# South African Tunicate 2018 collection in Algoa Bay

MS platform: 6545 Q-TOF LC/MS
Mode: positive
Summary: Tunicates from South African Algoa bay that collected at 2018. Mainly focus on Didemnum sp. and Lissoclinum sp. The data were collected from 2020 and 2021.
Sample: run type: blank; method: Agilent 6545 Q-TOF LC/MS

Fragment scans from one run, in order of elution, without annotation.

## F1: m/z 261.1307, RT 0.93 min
56.0498 = 715; 83.0624 = 452; 114.9096 = 644; 160.8603 = 615; 189.1271 = 887;
202.8304 = 512; 244.1474 = 590; 245.1473 = 781; 247.9967 = 499; 261.1305 = 999

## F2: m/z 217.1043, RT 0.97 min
54.9381 = 492; 55.9340 = 40; 56.9643 = 999; 68.9962 = 458; 105.0678 = 185;
108.0020 = 429; 157.0974 = 127

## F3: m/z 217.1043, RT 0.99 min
58.9593 = 471; 70.9402 = 205; 72.9358 = 905; 100.9242 = 750; 101.9048 = 393;
112.9212 = 715; 115.0519 = 559; 127.8645 = 420; 134.8911 = 999; 145.0885 = 100

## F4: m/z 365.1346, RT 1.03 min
69.0711 = 703; 71.0578 = 639; 94.0598 = 943; 107.0866 = 944; 126.9168 = 423;
137.0955 = 999; 143.8565 = 329; 177.9389 = 958; 231.8360 = 615; 306.1344 = 462

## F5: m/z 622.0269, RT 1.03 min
89.0599 = 256; 124.0795 = 185; 133.0854 = 635; 166.0884 = 145; 177.1130 = 210;
235.1176 = 432; 359.1474 = 161; 605.3347 = 133; 606.3384 = 160; 622.0302 = 999

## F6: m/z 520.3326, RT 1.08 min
59.0110 = 649; 89.0601 = 999; 102.0895 = 219; 113.0578 = 257; 160.0007 = 317;
184.0701 = 384; 235.0942 = 493; 245.9912 = 480; 367.7976 = 408; 403.7148 = 244

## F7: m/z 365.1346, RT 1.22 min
154.0847 = 409; 201.1303 = 344; 203.0525 = 324; 232.8506 = 362; 253.0848 = 555;
259.7682 = 340; 268.8755 = 552; 275.8474 = 310; 326.7982 = 470; 365.1368 = 999

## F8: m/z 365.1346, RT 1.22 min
56.9638 = 380; 57.0695 = 999; 90.9020 = 355; 101.0016 = 336; 111.0795 = 713;
141.1136 = 596; 143.9774 = 262; 173.8715 = 357; 232.8248 = 242; 258.7955 = 350

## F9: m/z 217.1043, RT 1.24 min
57.0527 = 881; 65.0405 = 999; 72.9360 = 901; 111.8924 = 326; 122.9503 = 909;
127.8645 = 473; 132.9163 = 479; 143.8565 = 197; 148.0842 = 304; 186.9604 = 583

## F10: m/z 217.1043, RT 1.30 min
55.9332 = 290; 60.9870 = 652; 63.0211 = 875; 72.9359 = 999; 79.0514 = 742;
101.9011 = 755; 122.9457 = 372

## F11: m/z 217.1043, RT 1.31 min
58.0631 = 676; 87.0434 = 659; 127.8643 = 984; 129.8795 = 999; 132.9726 = 679;
137.1011 = 659; 142.9112 = 590; 157.8967 = 611; 174.9013 = 363; 176.1446 = 580

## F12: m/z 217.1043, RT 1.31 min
55.9350 = 999; 57.9352 = 179; 72.9359 = 558; 84.9594 = 430; 88.0847 = 226;
100.9264 = 307; 127.8622 = 217; 133.0618 = 251; 146.0824 = 491; 202.0729 = 339

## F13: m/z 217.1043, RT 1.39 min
54.0351 = 565; 55.9443 = 627; 70.9795 = 580; 77.0051 = 558; 78.0403 = 540;
93.0683 = 330; 96.0670 = 428; 111.8672 = 999; 132.9009 = 335; 199.0747 = 427

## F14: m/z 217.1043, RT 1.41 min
56.9651 = 321; 69.0706 = 301; 100.0309 = 639; 112.9263 = 433; 127.8646 = 999;
136.9322 = 431; 144.9150 = 255; 157.8949 = 574; 159.0643 = 331; 201.1117 = 502

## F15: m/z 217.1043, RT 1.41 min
68.9794 = 452; 73.9362 = 965; 76.0190 = 788; 81.0421 = 299; 92.0496 = 999;
111.8899 = 873; 128.8630 = 355; 132.0665 = 877; 176.0812 = 854; 188.0920 = 310

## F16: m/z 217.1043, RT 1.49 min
55.0542 = 977; 55.9326 = 377; 69.0686 = 846; 84.9601 = 764; 144.8672 = 387;
162.8331 = 784; 171.8517 = 999; 189.0848 = 417; 200.0796 = 441; 217.1052 = 928

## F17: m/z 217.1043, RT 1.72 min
54.9364 = 999; 56.9652 = 274; 57.9356 = 427; 85.9402 = 412; 91.0543 = 619;
92.8983 = 753; 93.0514 = 313; 111.8920 = 417; 144.0816 = 55; 158.0923 = 373

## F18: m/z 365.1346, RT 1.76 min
90.9766 = 327; 125.0950 = 433; 175.0729 = 351; 185.0408 = 435; 203.0525 = 352;
243.1015 = 365; 260.8329 = 999; 303.8640 = 316; 321.1425 = 303; 365.1349 = 997

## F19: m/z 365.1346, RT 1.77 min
55.0530 = 418; 84.0810 = 577; 84.9577 = 466; 93.0684 = 411; 109.0657 = 404;
118.9369 = 571; 120.0792 = 381; 145.0855 = 910; 176.8854 = 358; 206.8293 = 999

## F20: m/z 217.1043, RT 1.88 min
51.9392 = 430; 55.9348 = 715; 72.9366 = 408; 104.9009 = 267; 110.0959 = 429;
111.8899 = 504; 112.8916 = 231; 123.0546 = 582; 135.0549 = 999; 141.0678 = 441

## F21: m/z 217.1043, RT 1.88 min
55.9355 = 651; 56.9662 = 606; 57.9410 = 348; 60.9867 = 999; 72.9373 = 127;
84.9600 = 879; 119.0586 = 155; 128.0613 = 482

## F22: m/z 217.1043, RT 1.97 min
99.9291 = 665; 113.9061 = 783; 129.8787 = 662; 134.0959 = 999; 173.8692 = 674;
173.9078 = 335; 174.9006 = 412; 176.1014 = 565; 177.1107 = 335; 189.9840 = 393

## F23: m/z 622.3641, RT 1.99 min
59.0144 = 999; 69.0419 = 514; 87.0428 = 876; 89.0583 = 597; 103.9893 = 502;
133.0841 = 682; 270.9178 = 896; 288.9272 = 513; 290.9203 = 476; 464.6901 = 460

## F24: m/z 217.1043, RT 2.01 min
96.0660 = 952; 127.8663 = 465; 135.0556 = 431; 136.0749 = 999; 144.9171 = 415;
145.9107 = 862; 155.9020 = 502; 159.0927 = 419; 162.0621 = 557; 164.0917 = 659

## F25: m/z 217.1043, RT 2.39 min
57.0687 = 348; 86.0586 = 901; 88.1120 = 527; 110.9520 = 536; 111.8684 = 362;
129.0667 = 857; 134.0725 = 999; 137.0820 = 628; 156.8689 = 500; 176.0301 = 677

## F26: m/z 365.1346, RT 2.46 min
69.0678 = 216; 171.1139 = 288; 189.0896 = 190; 203.0537 = 231; 240.0924 = 301;
261.1814 = 438; 273.0841 = 177; 318.8777 = 261; 326.8507 = 280; 365.1360 = 999

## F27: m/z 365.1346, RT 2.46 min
97.0261 = 643; 98.9348 = 479; 112.8973 = 361; 129.8806 = 369; 183.1162 = 681;
189.8117 = 494; 199.1453 = 999; 224.9329 = 560; 285.7499 = 570; 309.7817 = 707

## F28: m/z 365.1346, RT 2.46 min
55.9333 = 999; 67.0536 = 212; 95.0224 = 785; 105.0681 = 169; 135.0795 = 720;
183.0317 = 163; 188.8700 = 681; 188.9077 = 37

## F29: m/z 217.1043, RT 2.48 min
68.9808 = 636; 113.8687 = 435; 123.0885 = 397; 128.8727 = 509; 129.8795 = 999;
133.0607 = 509; 133.0767 = 385; 137.0703 = 388; 158.0845 = 474; 201.8861 = 554

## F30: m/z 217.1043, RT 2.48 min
55.9345 = 999; 84.9368 = 182; 88.9819 = 268; 107.0758 = 414; 129.0710 = 175;
130.9245 = 354; 132.9028 = 210; 168.9060 = 238; 176.0984 = 430; 200.9341 = 279

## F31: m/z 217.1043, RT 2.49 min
111.8916 = 999; 113.9068 = 460; 135.0918 = 335; 144.9087 = 157; 145.0731 = 101;
149.1348 = 68; 157.8961 = 912; 159.0657 = 625; 201.1072 = 314; 217.1039 = 818

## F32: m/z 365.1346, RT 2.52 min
99.9857 = 340; 121.0995 = 293; 185.0412 = 358; 203.0477 = 999; 270.8629 = 326;
285.1833 = 456; 285.8289 = 271; 291.8119 = 272; 311.8207 = 244; 365.1371 = 286

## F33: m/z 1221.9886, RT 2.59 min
1182.9800 = 28; 1202.7830 = 22; 1221.9839 = 999

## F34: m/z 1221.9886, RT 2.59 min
161.1151 = 113; 1030.4091 = 270; 1181.8026 = 11; 1221.9933 = 999

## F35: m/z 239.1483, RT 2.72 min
57.0686 = 152; 58.0665 = 171; 59.9890 = 712; 67.0528 = 565; 70.9562 = 563;
79.0537 = 946; 84.9592 = 891; 102.0925 = 999; 109.0801 = 234; 194.8766 = 265

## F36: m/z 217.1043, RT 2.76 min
58.9936 = 951; 69.0682 = 999; 84.9378 = 639; 111.0657 = 460; 128.8644 = 405;
129.8770 = 632; 131.0832 = 843; 142.9082 = 820; 175.9790 = 375; 188.8555 = 558

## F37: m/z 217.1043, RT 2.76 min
57.9348 = 221; 77.0402 = 459; 89.0377 = 728; 122.9415 = 999; 122.9737 = 28;
123.0035 = 27; 123.8922 = 784

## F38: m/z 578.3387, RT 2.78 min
89.0607 = 421; 103.0423 = 392; 177.1099 = 999; 199.1318 = 385; 270.2771 = 400;
371.2293 = 529; 408.0273 = 263; 435.7823 = 946; 544.2552 = 837; 561.3062 = 788

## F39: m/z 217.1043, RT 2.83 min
50.9695 = 441; 55.0175 = 999; 55.9350 = 991; 60.9854 = 950; 63.0241 = 668;
84.9592 = 465; 105.0324 = 558; 127.8640 = 407; 133.8954 = 788; 134.0677 = 448

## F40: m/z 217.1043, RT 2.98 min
54.9370 = 868; 55.9330 = 632; 65.0396 = 999; 68.9823 = 450; 92.0572 = 616;
113.8714 = 136; 119.0589 = 723

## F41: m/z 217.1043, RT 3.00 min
55.0165 = 793; 111.8645 = 514; 122.0842 = 978; 146.9196 = 697; 173.1302 = 521;
177.1136 = 888; 189.1137 = 726; 201.1008 = 671; 202.9150 = 999; 217.1030 = 530

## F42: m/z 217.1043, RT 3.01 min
72.0779 = 264; 79.0203 = 815; 84.9593 = 900; 129.9519 = 297; 144.9131 = 466;
148.0731 = 999; 162.1165 = 347; 172.8628 = 702; 176.9277 = 263; 217.1030 = 823

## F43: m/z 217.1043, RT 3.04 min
52.0312 = 385; 56.9400 = 139; 57.9337 = 556; 84.9363 = 785; 84.9599 = 558;
93.0585 = 155; 111.8897 = 251; 115.0545 = 462; 122.9495 = 999; 128.0622 = 370

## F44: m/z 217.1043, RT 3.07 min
55.9338 = 999; 66.0336 = 782; 68.9810 = 551; 72.9359 = 746; 105.0431 = 110;
116.9300 = 330; 127.8635 = 140; 130.0629 = 326; 159.1040 = 437; 174.8772 = 688

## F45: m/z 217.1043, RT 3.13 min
84.9368 = 540; 135.0028 = 644; 141.8596 = 866; 159.0636 = 773; 165.9083 = 536;
170.1087 = 796; 172.0759 = 999; 179.9103 = 861; 200.0661 = 838; 202.9115 = 738

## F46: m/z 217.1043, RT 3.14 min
67.0535 = 535; 72.9359 = 458; 93.0729 = 270; 94.0517 = 999; 96.9259 = 848;
101.9042 = 179; 119.0590 = 303; 136.0990 = 845; 138.9152 = 93; 159.0688 = 450

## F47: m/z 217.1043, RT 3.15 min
73.0460 = 393; 99.9277 = 753; 102.0904 = 718; 112.0742 = 789; 127.8605 = 554;
129.8770 = 999; 134.9665 = 579; 146.0702 = 776; 199.1020 = 687; 217.1044 = 983

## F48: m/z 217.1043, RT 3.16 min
56.9404 = 881; 56.9644 = 847; 62.9817 = 190; 72.9361 = 425; 81.0439 = 161;
98.9109 = 999; 132.0794 = 301

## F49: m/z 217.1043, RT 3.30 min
53.9405 = 425; 54.0323 = 428; 55.9358 = 999; 61.0092 = 198; 64.9263 = 116;
84.9568 = 259; 111.9131 = 426; 127.8641 = 192; 145.0599 = 157; 177.1351 = 176

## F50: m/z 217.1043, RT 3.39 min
64.9269 = 448; 69.0710 = 576; 81.0718 = 470; 99.9359 = 396; 111.8905 = 475;
115.0520 = 999; 116.0562 = 581; 132.0796 = 401; 184.9036 = 264; 202.8296 = 511

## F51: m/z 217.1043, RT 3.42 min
79.0223 = 387; 108.0818 = 243; 113.9074 = 409; 141.0672 = 999; 143.0847 = 553;
143.9191 = 399; 159.0942 = 162; 176.9618 = 155; 200.9164 = 548; 217.1072 = 182

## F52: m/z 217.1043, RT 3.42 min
55.9338 = 727; 60.9588 = 486; 66.0325 = 557; 69.0717 = 999; 118.9182 = 354;
122.9417 = 979; 174.8780 = 252

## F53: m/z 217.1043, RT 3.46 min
73.0403 = 999; 94.0633 = 401; 127.9008 = 668; 128.9431 = 687; 133.0353 = 557;
135.0928 = 665; 160.0881 = 572; 184.2038 = 918; 199.9388 = 794; 217.1064 = 574

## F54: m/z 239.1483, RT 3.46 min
59.0625 = 327; 80.0579 = 499; 83.0844 = 536; 84.9579 = 416; 85.0987 = 652;
102.0905 = 999; 103.0952 = 661; 105.0685 = 442; 140.0733 = 517; 200.1286 = 396

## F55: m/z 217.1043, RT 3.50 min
55.9350 = 552; 80.9451 = 848; 91.0533 = 261; 102.9418 = 120; 122.9480 = 999;
158.8808 = 130

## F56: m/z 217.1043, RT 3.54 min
54.9368 = 566; 72.9355 = 347; 77.0369 = 234; 79.0564 = 441; 80.0488 = 999;
100.9496 = 583; 104.9119 = 799; 129.0686 = 622; 142.0533 = 144; 174.8784 = 196

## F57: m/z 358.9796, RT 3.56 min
88.0207 = 396; 105.0316 = 94; 116.0523 = 999; 117.0553 = 132; 118.0501 = 131;
146.1169 = 471; 213.9573 = 337; 227.1980 = 135; 270.2801 = 426; 358.9764 = 357

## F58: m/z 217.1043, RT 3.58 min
71.0671 = 567; 82.0726 = 378; 109.0763 = 529; 128.8737 = 557; 136.0841 = 541;
137.0703 = 999; 176.0985 = 544; 177.9003 = 980; 178.1095 = 953; 217.1034 = 742

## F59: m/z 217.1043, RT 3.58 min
52.0167 = 257; 56.0586 = 999; 56.9649 = 285; 61.0119 = 947; 72.9381 = 553;
83.0229 = 130; 109.0736 = 151; 118.9198 = 552; 122.9410 = 300; 130.9480 = 284

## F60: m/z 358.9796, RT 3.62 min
88.0205 = 268; 116.0521 = 999; 118.0487 = 125; 146.1172 = 450; 171.1156 = 94;
211.9623 = 140; 213.9606 = 114; 270.2780 = 294; 271.2801 = 262; 358.9794 = 243
